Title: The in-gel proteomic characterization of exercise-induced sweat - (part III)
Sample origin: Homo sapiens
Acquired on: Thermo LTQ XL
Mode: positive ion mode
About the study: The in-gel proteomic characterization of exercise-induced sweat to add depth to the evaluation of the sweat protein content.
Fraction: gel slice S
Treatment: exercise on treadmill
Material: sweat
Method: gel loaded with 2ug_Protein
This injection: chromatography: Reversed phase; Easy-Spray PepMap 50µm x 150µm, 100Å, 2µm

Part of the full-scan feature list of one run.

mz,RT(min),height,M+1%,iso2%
388.255,22.06,1.7e3,-,-
357.049,22.06,1.6e3,-,-
447.184,22.06,1.4e3,-,-
443.039,22.19,8.9e3,-,-
421.058,22.32,3.4e3,-,-
533.270,22.32,2.0e3,-,-
465.022,22.32,1.8e3,-,-
394.346,22.32,1.5e3,-,-
418.878,22.32,1.3e3,-,-
487.004,22.32,1.3e3,-,-
445.016,22.45,2.4e3,-,-
725.163,22.45,1.4e3,-,-
758.219,22.72,1.6e3,-,-
367.992,22.72,1.5e3,-,-
684.202,22.85,1.4e3,-,-
890.232,22.98,2.1e3,-,-
700.375,22.98,1.3e3,-,-
667.175,23.24,1.4e3,-,-
440.731,23.76,1.3e4,-,-
654.391,23.76,1.2e4,-,-
432.748,23.76,1.1e4,46,-
628.376,23.76,1.1e4,24,-
353.218,23.76,1.0e4,-,-
363.218,23.76,7.9e3,43,-
886.472,23.76,7.7e3,35,-
682.386,23.76,6.1e3,38,-
372.224,23.76,5.9e3,-,-
895.418,23.76,3.8e3,-,-
907.430,23.76,3.1e3,-,-
458.260,23.76,3.1e3,-,-
355.233,23.76,2.9e3,-,-
444.240,23.76,2.6e3,-,-
597.334,23.76,2.3e3,-,-
443.140,23.76,1.7e3,-,-
371.228,23.89,5.6e3,-,-
824.411,23.89,3.5e3,-,-
373.244,23.89,2.8e3,-,-
549.283,24.02,9.9e3,-,-
580.271,24.02,7.5e3,44,-
856.522,24.02,3.8e3,-,-
444.280,24.02,2.3e3,-,-
867.469,24.02,2.1e3,-,-
765.274,24.02,1.6e3,-,-
494.259,24.15,1.2e4,-,-
565.296,24.15,1.2e4,-,-
397.207,24.15,1.1e4,21,-
577.262,24.15,1.1e4,39,-
569.280,24.15,1.0e4,77,-
570.268,24.15,8.4e3,56,-
459.291,24.15,8.3e3,-,-
388.254,24.15,7.7e3,-,-
588.333,24.15,7.3e3,-,-
369.212,24.15,7.0e3,-,-
636.334,24.15,6.8e3,33,-
431.191,24.15,6.6e3,-,-
367.197,24.15,5.7e3,-,-
466.264,24.15,5.7e3,-,-
596.236,24.15,4.1e3,-,-
588.253,24.15,3.4e3,-,-
599.245,24.15,3.4e3,-,-
537.301,24.15,2.7e3,-,-
575.313,24.15,2.3e3,-,-
466.228,24.15,2.2e3,-,-
607.226,24.15,2.0e3,-,-
401.983,24.15,2.0e3,-,-
554.330,24.15,1.3e3,-,-
468.244,24.28,8.6e3,-,-
539.281,24.28,2.9e3,-,-
584.302,24.28,2.7e3,-,-
482.271,24.28,1.6e3,-,-
581.761,24.41,2.6e3,-,-
418.265,24.41,1.7e3,-,-
771.434,24.54,1.3e4,-,-
699.413,24.54,8.1e3,42,22
523.237,24.54,6.0e3,-,-
654.046,24.54,2.9e3,-,-
426.270,24.54,2.0e3,-,-
523.638,24.67,3.7e3,-,-
889.231,24.67,2.6e3,-,-
890.232,24.80,2.4e3,72,-
475.286,24.80,1.8e3,-,-
370.882,24.80,1.8e3,-,-
856.881,24.93,9.4e3,143,-
667.175,24.93,1.7e3,-,-
430.266,24.93,1.5e3,-,-
704.381,25.05,7.9e3,34,-
787.860,25.05,2.6e3,-,-
604.917,25.18,1.0e4,-,-
906.873,25.18,8.5e3,-,-
1117.577,25.18,2.4e3,-,-
523.837,25.44,2.7e3,-,-
653.795,25.44,2.7e3,99,-
369.176,25.44,2.2e3,-,-
849.411,25.57,1.9e3,-,-
684.202,25.57,1.7e3,-,-
742.333,25.70,2.0e3,-,-
604.583,25.83,1.1e4,34,-
906.372,25.83,7.6e3,60,-
768.851,25.83,3.4e3,-,-
772.670,25.83,2.5e3,-,-
701.348,25.83,2.2e3,-,-
399.346,25.83,1.8e3,-,-
679.395,25.83,1.4e3,-,-
503.325,25.83,1.3e3,-,-
891.230,25.96,1.5e3,-,-
585.576,26.09,1.2e4,29,-
877.861,26.09,9.7e3,91,-
653.360,26.09,8.1e3,65,-
959.881,26.09,4.3e3,45,-
695.345,26.09,2.6e3,-,-
658.376,26.09,1.4e3,-,-
565.296,26.22,1.1e4,40,-
401.238,26.22,4.1e3,-,-
654.545,26.22,1.6e3,-,-
725.162,26.22,1.5e3,-,-
670.449,26.35,4.9e3,-,-
877.378,26.35,3.8e3,-,-
523.438,26.35,3.0e3,-,-
876.429,26.35,2.0e3,-,-
591.327,26.35,1.3e3,-,-
773.005,26.48,1.9e3,-,-
796.332,26.48,1.8e3,-,-
585.910,26.60,9.0e3,-,-
489.276,26.60,3.3e3,-,-
718.395,26.60,2.1e3,-,-
370.882,26.60,2.0e3,-,-
713.429,26.73,2.2e3,-,-
359.166,26.73,2.2e3,-,-
610.183,26.73,1.8e3,-,-
632.288,26.86,2.5e3,-,-
855.480,26.86,2.0e3,-,-
601.337,26.86,2.0e3,-,-
972.424,26.86,1.8e3,-,-
1093.463,26.99,1.4e4,-,-
547.235,26.99,9.4e3,-,-
475.286,26.99,4.7e3,-,-
787.607,26.99,2.8e3,-,-
437.277,26.99,1.6e3,-,-
535.264,27.12,2.8e3,-,-
804.337,27.12,2.4e3,-,-
789.361,27.12,2.3e3,-,-
394.346,27.12,2.2e3,-,-
354.221,27.12,1.3e3,-,-
933.483,27.25,5.4e3,-,-
524.288,27.25,4.6e3,-,-
670.785,27.25,3.1e3,-,-
1046.566,27.25,3.0e3,-,-
506.102,27.25,2.7e3,-,-
591.326,27.25,2.2e3,-,-
414.222,27.25,2.1e3,-,-
787.857,27.25,1.7e3,-,-
379.711,27.38,8.1e3,34,-
894.358,27.38,4.5e3,-,-
423.727,27.38,2.7e3,-,-
895.420,27.38,2.0e3,-,-
495.262,27.38,1.4e3,-,-
420.992,27.38,1.3e3,-,-
901.852,27.51,3.2e3,113,-
376.193,27.51,2.3e3,-,-
857.131,27.64,8.4e3,77,-
759.417,27.64,7.6e3,-,-
534.777,27.64,3.2e3,-,-
568.319,27.64,3.0e3,-,-
670.617,27.64,2.8e3,-,-
727.435,27.77,1.4e3,-,-
427.743,27.90,6.5e3,-,-
804.738,27.90,3.9e3,-,-
458.260,27.90,3.0e3,-,-
539.281,27.90,2.6e3,-,-
801.139,28.03,1.4e4,-,-
884.370,28.03,2.9e3,-,-
667.783,28.15,1.2e4,-,-
667.616,28.15,8.6e3,162,-
480.607,28.15,4.7e3,-,-
801.939,28.15,4.3e3,-,-
583.355,28.15,2.9e3,-,-
426.270,28.15,2.2e3,-,-
857.382,28.28,1.0e4,-,-
572.806,28.28,6.1e3,-,-
405.739,28.28,3.3e3,-,-
658.356,28.28,3.3e3,-,-
585.248,28.28,3.2e3,-,-
816.213,28.28,1.6e3,-,-
753.423,28.41,3.8e3,-,-
895.418,28.41,3.2e3,-,-
537.302,28.41,2.1e3,-,-
363.218,28.54,7.9e3,-,-
352.238,28.54,3.6e3,-,-
570.268,28.67,7.3e3,-,-
388.254,28.67,7.3e3,-,-
746.447,28.67,7.2e3,-,-
1091.141,28.67,6.9e3,-,-
433.736,28.67,6.9e3,-,-
845.515,28.67,4.0e3,-,-
482.270,28.67,2.3e3,-,-
355.234,28.67,1.8e3,-,-
1046.533,28.79,1.4e4,60,-
471.256,28.79,1.3e4,-,-
768.331,28.79,1.3e4,-,-
413.254,28.79,1.3e4,-,-
